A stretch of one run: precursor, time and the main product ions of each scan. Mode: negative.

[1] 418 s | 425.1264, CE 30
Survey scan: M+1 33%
abundant (30-100%): 342.8436,245.0329,61.9882
less abundant (10-30%): 254.9021

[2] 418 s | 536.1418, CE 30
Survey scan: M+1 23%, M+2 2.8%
abundant (30-100%): 61.9898
low abundance (0-10%): 59.0148

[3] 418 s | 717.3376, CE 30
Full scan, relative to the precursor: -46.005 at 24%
abundant (30-100%): 717.3439
low abundance (0-10%): 699.2974,687.3386,673.3183,141.0215

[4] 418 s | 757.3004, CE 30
abundant (30-100%): 757.3006
less abundant (10-30%): 757.4441,757.2740
low abundance (0-10%): 757.3928,757.3593,757.2209

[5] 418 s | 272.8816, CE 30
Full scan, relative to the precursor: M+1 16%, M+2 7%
abundant (30-100%): 116.9295

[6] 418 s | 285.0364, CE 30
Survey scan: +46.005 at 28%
abundant (30-100%): 285.0495

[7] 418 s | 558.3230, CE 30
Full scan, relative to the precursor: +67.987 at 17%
abundant (30-100%): 558.3272
less abundant (10-30%): 514.3107,514.2875

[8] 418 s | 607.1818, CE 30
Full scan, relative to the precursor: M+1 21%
abundant (30-100%): 425.1279,265.1421,61.9885

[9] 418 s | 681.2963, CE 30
abundant (30-100%): 681.2908,265.1488

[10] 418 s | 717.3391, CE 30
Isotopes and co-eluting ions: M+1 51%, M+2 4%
abundant (30-100%): 687.3166,673.3275,669.2898

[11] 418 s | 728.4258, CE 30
abundant (30-100%): 728.4324
low abundance (0-10%): 684.4095

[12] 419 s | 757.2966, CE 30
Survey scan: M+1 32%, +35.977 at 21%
abundant (30-100%): 757.3023
less abundant (10-30%): 713.2713

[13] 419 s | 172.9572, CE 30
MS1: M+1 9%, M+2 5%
abundant (30-100%): 136.9376
less abundant (10-30%): 76.9719
low abundance (0-10%): 154.9475

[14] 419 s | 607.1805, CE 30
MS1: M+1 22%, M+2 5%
abundant (30-100%): 607.1730,61.9886
less abundant (10-30%): 265.1454
low abundance (0-10%): 524.8301,179.0516,103.0069

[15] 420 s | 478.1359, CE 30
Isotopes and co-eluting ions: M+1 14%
abundant (30-100%): 61.9887
less abundant (10-30%): 141.0162

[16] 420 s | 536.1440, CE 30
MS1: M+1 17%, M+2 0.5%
abundant (30-100%): 61.9891
less abundant (10-30%): 536.1462
low abundance (0-10%): 432.8511,59.0147

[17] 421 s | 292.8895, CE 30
abundant (30-100%): 274.8930,274.8741,232.9248,214.9162
less abundant (10-30%): 256.8782,232.9424,116.9360,61.9889
low abundance (0-10%): 116.9253,96.9613,59.0153,41.9978

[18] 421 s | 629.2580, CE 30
abundant (30-100%): 629.2587
less abundant (10-30%): 569.0975,265.1485
low abundance (0-10%): 627.2636,612.2460,352.1279

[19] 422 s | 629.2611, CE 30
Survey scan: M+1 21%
abundant (30-100%): 629.2650
low abundance (0-10%): 627.3090,612.2416,611.3063,611.2480,595.1953,585.3390,585.2608,370.1410,266.1490,265.1404,141.0127

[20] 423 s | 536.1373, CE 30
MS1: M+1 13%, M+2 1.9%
abundant (30-100%): 536.1347
low abundance (0-10%): 444.1093,444.0883,152.9974,61.9893

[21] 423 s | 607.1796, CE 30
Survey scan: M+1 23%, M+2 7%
abundant (30-100%): 265.1488,61.9882

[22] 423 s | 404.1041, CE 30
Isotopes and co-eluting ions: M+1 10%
abundant (30-100%): 61.9888

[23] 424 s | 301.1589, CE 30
abundant (30-100%): 282.9636,78.9586
less abundant (10-30%): 259.1415,241.2164,198.9005,159.0161,144.1152,131.0791
low abundance (0-10%): 248.9735,198.1339,197.1347,173.1008,61.9884,59.0133

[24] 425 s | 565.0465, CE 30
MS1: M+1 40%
abundant (30-100%): 505.1601,323.0237
less abundant (10-30%): 505.1809,505.1356,503.1631,384.9813,179.0550
low abundance (0-10%): 504.1583,438.9428,402.9998,385.0383,384.9612,322.0092,241.0066,221.0656,141.0151,119.0328,61.9892,59.0180

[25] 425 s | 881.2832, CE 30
abundant (30-100%): 881.2771
low abundance (0-10%): 818.9560,760.8860,154.0661,72.9942

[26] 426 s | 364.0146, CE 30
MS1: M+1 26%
abundant (30-100%): 223.0021,140.0126,78.9599

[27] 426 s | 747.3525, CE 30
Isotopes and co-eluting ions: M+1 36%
abundant (30-100%): 747.3455
low abundance (0-10%): 141.0159

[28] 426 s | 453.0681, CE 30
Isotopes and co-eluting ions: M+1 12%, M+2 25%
abundant (30-100%): 306.0607,148.0067
less abundant (10-30%): 304.0681,304.0509,143.0448,102.0014

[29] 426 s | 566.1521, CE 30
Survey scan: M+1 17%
abundant (30-100%): 61.9889
low abundance (0-10%): 566.1569,504.1601,503.1490

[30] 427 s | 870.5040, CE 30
abundant (30-100%): 870.5070

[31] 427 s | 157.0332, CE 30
abundant (30-100%): 59.0144
less abundant (10-30%): 116.9536
low abundance (0-10%): 76.9687

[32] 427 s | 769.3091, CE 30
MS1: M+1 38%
abundant (30-100%): 265.1481
less abundant (10-30%): 769.3063

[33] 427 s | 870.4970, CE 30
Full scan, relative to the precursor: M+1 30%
abundant (30-100%): 826.4798

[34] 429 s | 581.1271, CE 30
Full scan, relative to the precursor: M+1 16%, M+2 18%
abundant (30-100%): 432.1113,400.1469
less abundant (10-30%): 466.1100,432.1315,281.0787

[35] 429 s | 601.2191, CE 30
abundant (30-100%): 601.2255
less abundant (10-30%): 583.2191,453.1391,265.1508
low abundance (0-10%): 455.1562,357.1976,356.1084,338.1133,319.0412

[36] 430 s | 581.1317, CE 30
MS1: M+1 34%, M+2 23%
abundant (30-100%): 581.1276,432.1190
less abundant (10-30%): 466.0999,400.1404
low abundance (0-10%): 466.0877,448.0914,434.1431,434.1255,384.1320,382.1424,313.1061,286.0446,281.1331,274.1079,265.1458,175.0229,148.0080,141.0136,61.9911,59.0123

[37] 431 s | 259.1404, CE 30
abundant (30-100%): 214.9146,199.1685,145.0979,144.1165,131.0835
low abundance (0-10%): 198.1215

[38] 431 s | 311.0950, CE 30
abundant (30-100%): 274.8822,232.9237,179.0578,161.0449
less abundant (10-30%): 292.8907,214.9131,101.0206,89.0248,59.0155
low abundance (0-10%): 274.8600,85.0291

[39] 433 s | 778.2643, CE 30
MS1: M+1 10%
abundant (30-100%): 366.1333,141.0143,61.9905

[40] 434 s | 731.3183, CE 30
abundant (30-100%): 731.3212
less abundant (10-30%): 731.3854,731.3598

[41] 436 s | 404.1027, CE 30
abundant (30-100%): 61.9888
low abundance (0-10%): 61.8000

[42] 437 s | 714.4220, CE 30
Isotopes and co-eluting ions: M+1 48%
abundant (30-100%): 714.4213
low abundance (0-10%): 467.2944,59.0141

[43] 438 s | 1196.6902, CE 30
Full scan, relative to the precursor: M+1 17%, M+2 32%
abundant (30-100%): 1196.6886
low abundance (0-10%): 1073.3939

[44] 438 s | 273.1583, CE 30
abundant (30-100%): 116.9282
less abundant (10-30%): 99.9268
low abundance (0-10%): 236.8543,212.1367,172.9574,158.1349,158.1260,145.0931,40.0204

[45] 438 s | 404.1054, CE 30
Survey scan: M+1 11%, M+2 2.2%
abundant (30-100%): 61.9886

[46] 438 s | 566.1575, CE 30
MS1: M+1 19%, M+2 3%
abundant (30-100%): 61.9890
low abundance (0-10%): 566.1528,161.0419,59.0152,45.9925

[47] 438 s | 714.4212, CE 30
abundant (30-100%): 714.4176
less abundant (10-30%): 714.3957
low abundance (0-10%): 714.3663

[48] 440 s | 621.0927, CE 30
abundant (30-100%): 116.9261
less abundant (10-30%): 72.0141

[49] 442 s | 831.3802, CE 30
abundant (30-100%): 831.3891
low abundance (0-10%): 813.4069,813.3788,813.3460,800.3668,760.7939,640.2409,542.2620,512.2656,141.0177

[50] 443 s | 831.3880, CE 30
abundant (30-100%): 831.4002
less abundant (10-30%): 813.4035,813.3727
low abundance (0-10%): 640.2498

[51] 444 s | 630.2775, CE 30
abundant (30-100%): 630.2706,612.0823,600.3060,529.9559
low abundance (0-10%): 61.9928,59.0174

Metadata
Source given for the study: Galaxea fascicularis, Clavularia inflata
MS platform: ABI Sciex 6600 TripleTOF
Treatment: heat stress (33 °C)
Method: HILIC, negative mode
Time: 72 h
Material: whole coral holobiont
This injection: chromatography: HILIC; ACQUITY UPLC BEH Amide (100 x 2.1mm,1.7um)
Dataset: Lineage-Specific Thermal Tolerance Mechanisms in Stony and Soft Corals: Insights from Photophysiology and Metabolomics
